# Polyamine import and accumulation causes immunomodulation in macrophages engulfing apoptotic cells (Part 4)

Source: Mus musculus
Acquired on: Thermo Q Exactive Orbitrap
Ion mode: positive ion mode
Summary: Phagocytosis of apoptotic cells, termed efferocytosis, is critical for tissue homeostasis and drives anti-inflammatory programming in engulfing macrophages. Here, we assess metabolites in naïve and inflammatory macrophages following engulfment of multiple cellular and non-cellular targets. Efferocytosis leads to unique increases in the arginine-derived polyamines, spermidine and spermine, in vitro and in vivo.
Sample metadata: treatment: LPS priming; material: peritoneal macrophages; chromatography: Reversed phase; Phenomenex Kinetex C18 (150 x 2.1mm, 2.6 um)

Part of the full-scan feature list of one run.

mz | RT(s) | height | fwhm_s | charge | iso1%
450.341 | 116 | 3.9e5 | 2 | 1 | 29
89.507 | 116 | 3.4e5 | 4 | - | -
146.980 | 116 | 2.8e5 | 10 | - | -
422.310 | 116 | 2.3e5 | 2 | 1 | 21
387.273 | 116 | 2.2e5 | 2 | - | -
85.061 | 116 | 8.1e4 | 2 | - | -
406.279 | 116 | 7.7e4 | 3 | - | -
360.237 | 116 | 7.6e4 | 4 | - | -
251.164 | 116 | 6.3e4 | 3 | - | -
364.268 | 116 | 5.6e4 | 5 | - | -
151.086 | 116 | 4.7e4 | 2 | - | -
704.577 | 116 | 3.5e5 | 9 | - | -
300.289 | 116 | 2.9e5 | 4 | 1 | 18
192.102 | 116 | 1.2e5 | 2 | - | -
300.216 | 116 | 1.1e5 | 6 | - | -
392.299 | 116 | 8.7e4 | 4 | - | -
79.022 | 116 | 8.1e4 | 9 | - | -
327.180 | 116 | 7.8e4 | 3 | - | -
111.067 | 116 | 5.6e4 | 3 | - | -
286.310 | 116 | 5.3e4 | 4 | - | -
246.242 | 116 | 1.1e6 | 2 | 1 | 14
232.190 | 116 | 3.7e5 | 2 | - | -
186.131 | 116 | 2.9e5 | 10 | - | -
239.163 | 116 | 1.5e5 | 4 | - | -
302.232 | 116 | 1.1e5 | 5 | - | -
570.354 | 116 | 1.1e5 | 3 | - | -
374.289 | 116 | 1.0e5 | 10 | - | -
372.237 | 116 | 9.8e4 | 3 | - | -
388.268 | 116 | 9.0e4 | 3 | - | -
219.138 | 116 | 7.4e4 | 2 | - | -
247.154 | 116 | 6.7e4 | 2 | - | -
177.148 | 116 | 6.5e4 | 2 | - | -
348.237 | 116 | 6.3e4 | 2 | - | -
362.216 | 116 | 5.9e4 | 4 | - | -
292.211 | 116 | 5.6e4 | 3 | - | -
256.238 | 116 | 5.6e4 | 2 | - | -
328.211 | 116 | 5.1e4 | 3 | - | -
520.339 | 117 | 1.0e6 | 3 | 1 | 31
376.201 | 117 | 1.7e5 | 2 | - | -
211.180 | 117 | 1.3e5 | 2 | - | -
255.158 | 117 | 1.3e5 | 5 | - | -
126.091 | 117 | 5.6e4 | 2 | - | -
358.258 | 117 | 5.3e4 | 5 | - | -
191.128 | 117 | 5.3e4 | 3 | - | -
118.123 | 117 | 4.2e4 | 4 | - | -
510.354 | 117 | 1.8e5 | 4 | 1 | 29
237.148 | 117 | 1.3e5 | 6 | - | -
343.285 | 117 | 1.2e5 | 8 | - | -
195.138 | 117 | 1.1e5 | 12 | - | -
482.323 | 117 | 7.7e4 | 3 | - | -
85.061 | 117 | 7.6e4 | 4 | - | -
806.567 | 117 | 6.3e4 | 6 | - | -
787.665 | 117 | 6.1e4 | 7 | - | -
268.175 | 117 | 5.9e4 | 6 | - | -
115.050 | 117 | 5.8e4 | 4 | - | -
794.603 | 117 | 5.2e4 | 4 | - | -
332.279 | 117 | 4.9e4 | 4 | - | -
314.232 | 117 | 4.3e4 | 5 | - | -
332.242 | 117 | 3.9e4 | 2 | - | -
768.552 | 117 | 3.9e4 | 2 | - | -
328.247 | 117 | 3.9e4 | 2 | - | -
834.598 | 117 | 3.8e4 | 4 | - | -
95.086 | 117 | 3.6e4 | 4 | - | -
124.087 | 117 | 1.3e6 | 2 | - | -
259.237 | 117 | 1.1e6 | 2 | 1 | 14
788.615 | 117 | 6.3e5 | 7 | 1 | 50
338.341 | 117 | 3.8e5 | 8 | 1 | 24
209.153 | 117 | 3.0e5 | 2 | - | -
810.599 | 117 | 2.6e5 | 7 | 1 | 52
732.552 | 117 | 2.3e5 | 8 | 1 | 45
813.682 | 117 | 2.1e5 | 8 | 1 | 73
758.568 | 117 | 2.1e5 | 8 | 1 | 53
95.061 | 117 | 1.9e5 | 13 | - | -
197.153 | 117 | 1.5e5 | 3 | - | -
282.278 | 117 | 1.4e5 | 4 | - | -
225.148 | 117 | 1.4e5 | 3 | - | -
760.583 | 117 | 1.4e5 | 6 | 1 | 53
236.162 | 117 | 1.2e5 | 2 | - | -
746.603 | 117 | 1.2e5 | 9 | - | -
762.599 | 117 | 1.1e5 | 8 | 1 | 51
215.164 | 117 | 1.1e5 | 2 | - | -
705.582 | 117 | 1.0e5 | 9 | - | -
83.040 | 117 | 1.0e5 | 5 | - | -
316.247 | 117 | 1.0e5 | 4 | - | -
286.201 | 117 | 9.9e4 | 5 | - | -
334.221 | 117 | 8.8e4 | 4 | - | -
346.258 | 117 | 8.5e4 | 9 | - | -
202.216 | 117 | 8.1e4 | 2 | - | -
808.583 | 117 | 8.1e4 | 8 | - | -
689.557 | 117 | 7.8e4 | 6 | - | -
151.112 | 117 | 7.8e4 | 4 | - | -
372.273 | 117 | 6.2e4 | 4 | - | -
785.650 | 117 | 6.0e4 | 5 | - | -
142.142 | 117 | 6.0e4 | 4 | - | -
701.557 | 117 | 5.9e4 | 6 | - | -
161.132 | 117 | 5.7e4 | 2 | - | -
344.242 | 117 | 5.6e4 | 5 | - | -
183.988 | 117 | 5.2e4 | 4 | - | -
546.353 | 117 | 5.0e4 | 2 | - | -
360.310 | 117 | 5.0e4 | 4 | - | -
